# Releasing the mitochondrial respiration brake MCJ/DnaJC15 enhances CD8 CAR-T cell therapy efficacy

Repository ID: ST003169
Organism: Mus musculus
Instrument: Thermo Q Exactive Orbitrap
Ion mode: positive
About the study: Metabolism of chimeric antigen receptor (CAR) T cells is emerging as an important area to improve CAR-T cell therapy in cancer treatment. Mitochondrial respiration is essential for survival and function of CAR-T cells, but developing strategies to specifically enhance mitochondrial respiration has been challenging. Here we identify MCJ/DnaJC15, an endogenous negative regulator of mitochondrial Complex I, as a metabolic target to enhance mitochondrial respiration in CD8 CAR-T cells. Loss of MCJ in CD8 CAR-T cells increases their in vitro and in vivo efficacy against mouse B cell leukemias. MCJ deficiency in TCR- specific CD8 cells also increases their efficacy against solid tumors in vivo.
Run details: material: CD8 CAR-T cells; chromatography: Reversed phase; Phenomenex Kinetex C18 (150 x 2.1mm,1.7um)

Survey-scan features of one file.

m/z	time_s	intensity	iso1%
138.103	223	7.7e4	-
169.145	223	7.3e4	-
151.098	223	7.2e4	-
95.061	223	6.5e4	-
154.134	223	5.7e4	-
136.087	223	5.6e4	-
152.118	223	5.4e4	-
194.140	223	5.2e4	-
70.065	223	4.7e4	-
125.107	223	4.5e4	-
107.061	223	4.2e4	-
96.068	223	4.1e4	-
74.096	224	1.2e6	-
110.020	224	1.2e6	-
102.128	224	8.9e5	-
85.076	224	7.6e5	-
87.092	224	4.0e5	-
128.118	224	3.8e5	-
126.103	224	2.5e5	-
87.064	224	2.3e5	-
140.118	224	6.8e4	-
114.103	224	6.4e4	-
101.108	224	5.5e4	-
142.134	224	4.8e4	-
72.081	225	6.9e4	-
86.953	225	8.0e5	-
816.552	225	4.7e4	-
89.507	225	6.3e5	-
111.020	225	3.4e5	-
89.395	225	3.3e5	-
125.071	225	8.7e4	-
684.203	225	6.1e4	-
747.535	225	3.8e4	-
220.133	225	3.7e4	-
805.054	226	1.0e6	24
793.561	226	8.3e5	96
85.076	226	8.1e5	-
776.560	226	7.9e5	48
88.076	226	5.6e5	-
768.555	226	5.0e5	45
69.045	226	3.7e5	-
817.559	226	2.5e5	116
798.541	226	2.2e5	56
838.544	226	1.3e5	94
782.063	226	1.3e5	77
101.071	226	1.2e5	-
873.041	226	1.0e5	-
127.087	226	9.9e4	-
229.137	226	8.3e4	-
790.536	226	8.3e4	53
941.029	226	8.0e4	135
906.533	226	7.9e4	131
393.298	226	6.4e4	-
752.559	226	6.3e4	63
105.043	226	4.5e4	-
109.076	226	4.3e4	-
748.528	226	4.0e4	-
740.523	226	3.9e4	-
724.528	226	3.8e4	-
872.540	226	1.1e6	54
158.964	226	7.9e5	-
112.112	226	2.4e5	-
792.551	226	2.2e5	106
216.923	226	2.1e5	-
940.527	226	1.8e5	60
113.108	226	1.7e5	-
326.877	226	1.4e5	-
848.539	226	1.2e5	47
898.555	226	1.2e5	-
243.942	226	1.1e5	-
107.967	226	8.8e4	-
812.559	226	7.5e4	59
728.560	226	7.3e4	45
115.123	226	6.1e4	-
860.541	226	4.9e4	69
706.539	226	4.9e4	-
96.949	226	4.5e4	-
786.602	226	1.2e6	52
362.926	226	7.3e5	-
780.552	226	7.0e5	56
830.568	226	6.8e5	47
87.064	226	6.1e5	-
88.112	226	5.7e5	-
430.914	226	5.5e5	-
294.939	226	5.1e5	-
790.576	226	4.7e5	43
725.557	226	4.2e5	43
498.901	226	3.6e5	-
742.575	226	3.3e5	48
162.907	226	2.9e5	-
732.555	226	2.8e5	33
448.291	226	2.7e5	21
744.555	226	2.7e5	-
116.144	226	2.5e5	-
252.876	226	2.4e5	-
320.864	226	2.3e5	-
566.889	226	2.1e5	-
756.553	226	2.0e5	48
766.575	226	2.0e5	55
388.851	226	1.7e5	-
